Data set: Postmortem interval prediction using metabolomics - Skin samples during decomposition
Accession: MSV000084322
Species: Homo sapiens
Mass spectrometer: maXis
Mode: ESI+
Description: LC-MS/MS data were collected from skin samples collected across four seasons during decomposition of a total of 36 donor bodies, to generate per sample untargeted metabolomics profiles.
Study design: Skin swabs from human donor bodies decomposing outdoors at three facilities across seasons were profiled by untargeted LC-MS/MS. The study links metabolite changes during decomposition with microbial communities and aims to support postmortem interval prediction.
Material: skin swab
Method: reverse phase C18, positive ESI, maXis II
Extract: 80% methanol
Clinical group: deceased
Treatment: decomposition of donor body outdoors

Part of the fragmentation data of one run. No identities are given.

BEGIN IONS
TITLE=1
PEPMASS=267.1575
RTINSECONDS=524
267.160 100
251.190 17
END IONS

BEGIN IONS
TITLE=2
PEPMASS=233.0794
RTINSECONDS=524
233.078 100
164.086 4
END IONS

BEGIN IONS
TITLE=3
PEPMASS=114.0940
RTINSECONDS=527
96.082 100
95.062 85
END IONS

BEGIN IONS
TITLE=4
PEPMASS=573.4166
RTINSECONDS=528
573.410 100
317.174 76
319.182 24
318.174 22
320.189 17
315.157 15
397.348 13
571.398 12
261.101 11
319.137 10
END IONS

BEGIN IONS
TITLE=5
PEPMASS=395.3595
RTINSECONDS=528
393.338 100
139.117 72
298.270 64
97.101 61
213.153 61
295.285 50
93.067 49
200.154 49
109.056 47
175.147 47
END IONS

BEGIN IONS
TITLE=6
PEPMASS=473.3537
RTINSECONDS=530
473.359 100
430.381 33
429.384 26
429.352 20
412.370 13
431.378 11
211.171 7
159.114 5
119.055 5
203.144 5
END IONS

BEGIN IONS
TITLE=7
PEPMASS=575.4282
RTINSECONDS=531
575.420 100
573.420 54
317.169 38
319.182 35
261.111 31
337.105 17
293.178 17
412.353 15
365.134 12
167.102 12
END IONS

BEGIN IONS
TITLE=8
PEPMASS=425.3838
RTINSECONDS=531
425.380 100
205.202 56
407.364 56
149.134 45
329.250 45
207.189 43
133.099 41
180.979 41
195.175 39
203.183 39
END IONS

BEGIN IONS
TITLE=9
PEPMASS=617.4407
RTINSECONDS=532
617.433 100
411.370 22
615.489 20
333.175 18
615.432 17
321.248 13
409.335 13
301.252 12
412.376 11
179.149 10
END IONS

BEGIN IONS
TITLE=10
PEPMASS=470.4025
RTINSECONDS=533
429.374 100
430.371 46
109.106 30
429.337 27
468.393 22
245.219 21
272.177 21
427.361 21
171.111 20
467.376 20
END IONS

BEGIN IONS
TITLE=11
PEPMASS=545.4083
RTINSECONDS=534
261.143 100
261.106 32
337.123 25
180.995 22
543.340 20
542.497 18
317.212 18
93.070 17
174.133 17
125.106 17
END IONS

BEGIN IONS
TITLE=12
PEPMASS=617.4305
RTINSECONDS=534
617.432 100
615.421 21
615.485 14
614.527 8
334.187 8
365.136 7
473.315 7
400.250 6
337.276 6
614.440 6
END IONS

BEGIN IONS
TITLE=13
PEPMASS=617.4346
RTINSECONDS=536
617.440 100
615.455 45
337.274 38
333.168 26
235.207 17
332.151 17
221.162 17
614.493 17
231.072 16
299.272 16
END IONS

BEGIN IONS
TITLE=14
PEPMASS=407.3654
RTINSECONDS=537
407.362 100
203.176 45
217.201 18
95.087 14
121.096 14
133.104 11
218.199 10
204.177 9
107.089 9
215.171 8
END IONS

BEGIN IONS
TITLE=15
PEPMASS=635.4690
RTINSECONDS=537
635.465 100
211.090 48
617.480 43
618.467 27
632.456 27
633.435 26
212.110 24
175.132 23
155.104 23
619.540 23
END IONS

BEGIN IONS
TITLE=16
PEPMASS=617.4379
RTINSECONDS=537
617.442 100
323.292 16
615.488 14
615.435 14
614.461 12
413.369 11
117.095 10
201.175 10
212.769 9
601.505 9
END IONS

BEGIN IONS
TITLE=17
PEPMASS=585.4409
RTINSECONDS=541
411.355 100
412.364 64
583.463 63
411.289 18
271.259 16
397.357 14
109.085 14
471.397 14
263.167 13
173.130 12
END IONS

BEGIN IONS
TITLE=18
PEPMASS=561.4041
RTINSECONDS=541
561.396 100
559.383 30
282.282 29
305.177 26
558.457 23
101.070 20
365.058 20
275.132 18
331.201 18
559.457 17
END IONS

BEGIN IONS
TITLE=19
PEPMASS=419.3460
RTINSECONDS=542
419.344 100
153.045 36
129.095 15
271.249 14
310.259 14
114.888 12
417.249 8
417.390 8
240.142 7
402.312 7
END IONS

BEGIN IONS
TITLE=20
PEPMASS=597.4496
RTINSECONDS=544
411.363 100
597.456 61
412.371 19
355.256 16
595.479 16
167.047 14
300.290 13
163.151 13
249.246 13
167.114 12
END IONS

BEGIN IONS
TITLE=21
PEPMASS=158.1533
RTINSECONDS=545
102.093 100
141.069 58
END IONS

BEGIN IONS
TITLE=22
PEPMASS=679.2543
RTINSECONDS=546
365.139 100
337.104 31
366.136 31
338.111 13
365.065 11
677.497 10
366.098 7
365.038 5
87.021 4
102.080 4
END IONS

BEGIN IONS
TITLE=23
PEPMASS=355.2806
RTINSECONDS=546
355.276 100
353.149 8
324.340 7
223.062 7
307.183 7
152.110 6
339.218 4
289.084 2
END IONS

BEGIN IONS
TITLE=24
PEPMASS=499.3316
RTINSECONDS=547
497.415 100
496.398 50
261.109 43
177.120 39
167.099 38
117.083 35
113.131 32
496.423 32
97.060 32
155.102 31
END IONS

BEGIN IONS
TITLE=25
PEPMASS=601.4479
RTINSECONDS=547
317.172 100
601.442 91
411.363 31
319.217 26
318.176 25
412.368 24
365.139 24
319.191 20
599.469 20
170.086 14
END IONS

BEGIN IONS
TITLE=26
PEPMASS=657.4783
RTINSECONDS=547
657.471 100
401.224 80
655.494 46
411.361 35
655.452 25
402.201 23
403.231 22
412.328 20
307.277 19
402.226 18
END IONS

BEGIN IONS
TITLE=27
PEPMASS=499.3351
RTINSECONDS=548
499.336 100
215.102 16
496.385 13
234.075 12
427.228 11
413.327 10
141.073 10
243.100 10
497.412 10
497.199 10
END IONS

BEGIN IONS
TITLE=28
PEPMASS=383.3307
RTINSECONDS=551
247.243 100
175.112 68
95.096 59
220.214 52
338.297 52
162.139 47
381.334 39
161.078 36
381.303 36
347.357 35
END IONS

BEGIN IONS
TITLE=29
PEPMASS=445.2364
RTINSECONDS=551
445.237 100
443.336 83
385.405 27
443.395 23
149.027 22
163.150 18
371.161 18
135.088 17
425.268 16
389.165 13
END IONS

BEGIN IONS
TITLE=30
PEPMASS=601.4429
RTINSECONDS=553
411.359 100
601.444 50
317.171 47
412.352 25
413.371 16
599.424 16
319.185 14
318.179 12
317.114 11
320.243 10
END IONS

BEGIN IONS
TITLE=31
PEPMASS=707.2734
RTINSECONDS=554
365.134 100
366.138 37
233.174 28
115.079 15
175.129 13
250.167 9
117.093 9
349.249 8
157.124 7
705.535 7
END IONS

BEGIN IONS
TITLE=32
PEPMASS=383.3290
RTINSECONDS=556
383.330 100
381.358 12
209.160 11
169.091 10
339.340 10
161.095 9
183.102 8
97.102 8
338.298 8
381.213 7
END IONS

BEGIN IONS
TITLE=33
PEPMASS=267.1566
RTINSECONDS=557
267.155 100
249.144 19
223.134 15
167.074 14
155.044 14
249.105 12
207.122 11
250.154 10
221.156 7
220.274 4
END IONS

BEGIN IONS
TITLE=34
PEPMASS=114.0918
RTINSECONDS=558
114.091 100
85.080 17
END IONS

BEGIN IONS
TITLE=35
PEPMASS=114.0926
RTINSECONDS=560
114.092 100
86.063 13
END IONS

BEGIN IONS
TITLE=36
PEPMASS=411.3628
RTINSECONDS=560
409.336 100
229.182 38
297.242 37
158.065 30
177.134 30
123.121 28
95.091 26
147.082 26
189.165 26
255.156 25
END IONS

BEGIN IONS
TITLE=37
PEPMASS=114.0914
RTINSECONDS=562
114.094 100
86.098 18
END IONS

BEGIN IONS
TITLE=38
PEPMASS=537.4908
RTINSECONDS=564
537.485 100
338.045 27
99.047 26
516.382 24
99.085 23
149.133 23
84.082 22
253.260 22
318.760 22
279.218 20
END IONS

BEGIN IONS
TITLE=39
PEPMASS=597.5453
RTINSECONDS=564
297.280 100
323.296 56
298.280 22
324.293 17
595.471 10
389.246 8
315.155 8
447.318 8
297.149 7
341.300 6
END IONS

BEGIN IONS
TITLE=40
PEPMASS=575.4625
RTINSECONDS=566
575.463 100
319.213 18
573.452 18
277.207 17
276.155 12
281.170 12
433.331 11
293.208 11
320.233 10
367.123 10
END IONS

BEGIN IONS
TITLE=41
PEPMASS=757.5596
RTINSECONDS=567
117.095 100
445.223 52
557.416 50
755.587 42
412.361 39
174.090 38
279.234 36
754.622 33
228.206 32
367.277 29
END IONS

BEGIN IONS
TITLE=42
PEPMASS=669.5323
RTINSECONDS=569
669.526 100
323.258 4
365.121 4
227.197 4
667.541 3
469.344 3
648.519 2
259.211 2
667.485 2
279.239 2
END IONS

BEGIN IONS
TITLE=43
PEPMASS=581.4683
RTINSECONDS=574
581.473 100
299.261 30
281.249 15
245.228 12
300.241 8
579.461 8
165.126 7
263.239 6
228.209 6
282.257 6
END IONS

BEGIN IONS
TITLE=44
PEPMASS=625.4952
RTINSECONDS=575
625.500 100
323.291 16
623.521 8
623.472 7
251.139 6
324.280 4
328.087 4
622.542 4
324.302 4
371.110 3
END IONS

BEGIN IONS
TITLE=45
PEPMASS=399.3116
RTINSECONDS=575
215.194 100
163.158 82
109.071 81
121.104 75
177.127 73
178.174 73
233.193 73
381.310 71
149.108 69
397.346 67
END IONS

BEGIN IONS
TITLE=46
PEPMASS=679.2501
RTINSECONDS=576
365.135 100
337.103 45
677.508 20
366.135 15
338.106 14
365.057 8
337.064 6
227.203 5
283.257 4
367.137 4
END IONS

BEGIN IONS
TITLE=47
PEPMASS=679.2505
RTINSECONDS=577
365.135 100
337.105 32
366.141 22
677.522 10
283.261 9
227.189 8
338.083 6
677.412 6
267.142 4
97.026 4
END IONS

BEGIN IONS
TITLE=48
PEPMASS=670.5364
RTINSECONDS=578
670.530 100
667.538 21
668.573 14
224.092 11
653.608 9
259.155 9
130.089 8
668.523 8
177.081 7
267.126 7
END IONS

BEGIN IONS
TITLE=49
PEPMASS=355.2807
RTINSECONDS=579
355.279 100
137.134 18
353.243 10
END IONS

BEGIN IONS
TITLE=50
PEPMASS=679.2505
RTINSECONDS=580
365.135 100
337.103 73
366.146 18
366.115 11
677.489 10
338.102 10
367.152 8
227.174 6
676.570 5
643.579 4
END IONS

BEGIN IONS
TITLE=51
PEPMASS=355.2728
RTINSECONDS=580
109.098 100
158.959 86
353.250 70
278.143 60
336.301 46
255.231 32
END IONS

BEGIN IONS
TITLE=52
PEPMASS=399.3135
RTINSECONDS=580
129.060 100
339.107 93
339.354 78
173.128 72
241.202 67
333.261 54
133.106 49
END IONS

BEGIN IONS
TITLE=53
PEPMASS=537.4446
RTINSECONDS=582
537.445 100
337.099 7
167.144 5
224.118 5
411.355 5
225.088 5
518.396 5
280.273 4
535.332 4
111.116 4
END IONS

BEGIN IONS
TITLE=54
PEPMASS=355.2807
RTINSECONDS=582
355.279 100
210.118 25
229.199 18
239.851 7
335.743 5
END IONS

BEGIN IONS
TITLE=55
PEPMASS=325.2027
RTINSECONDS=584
325.200 100
283.057 15
262.896 14
133.322 5
183.721 5
END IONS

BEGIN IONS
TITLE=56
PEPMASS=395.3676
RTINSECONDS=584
395.370 100
337.109 36
377.327 28
187.149 23
337.138 18
393.357 18
85.103 17
149.143 17
333.293 17
334.306 16
END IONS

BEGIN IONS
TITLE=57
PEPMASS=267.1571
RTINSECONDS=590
127.061 100
244.081 78
END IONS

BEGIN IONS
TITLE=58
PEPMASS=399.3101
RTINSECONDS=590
242.028 100
111.114 97
229.196 89
391.998 85
397.425 85
381.412 77
197.060 76
337.170 61
339.357 59
395.861 56
END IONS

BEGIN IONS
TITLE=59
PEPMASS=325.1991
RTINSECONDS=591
325.201 100
255.100 25
243.864 23
279.916 19
323.123 18
291.207 17
262.896 14
261.891 12
306.131 12
192.094 11
END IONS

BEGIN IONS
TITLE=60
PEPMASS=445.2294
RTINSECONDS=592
445.225 100
389.153 19
179.067 14
315.096 13
443.357 11
239.186 11
233.087 10
260.039 10
132.107 10
427.371 10
END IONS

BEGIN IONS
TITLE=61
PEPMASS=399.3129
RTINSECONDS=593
125.133 100
351.187 85
155.181 83
397.366 78
232.099 71
289.101 68
172.014 63
342.112 56
382.263 56
337.096 36
END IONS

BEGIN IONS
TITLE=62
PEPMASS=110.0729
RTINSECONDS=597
110.074 100
97.939 5
END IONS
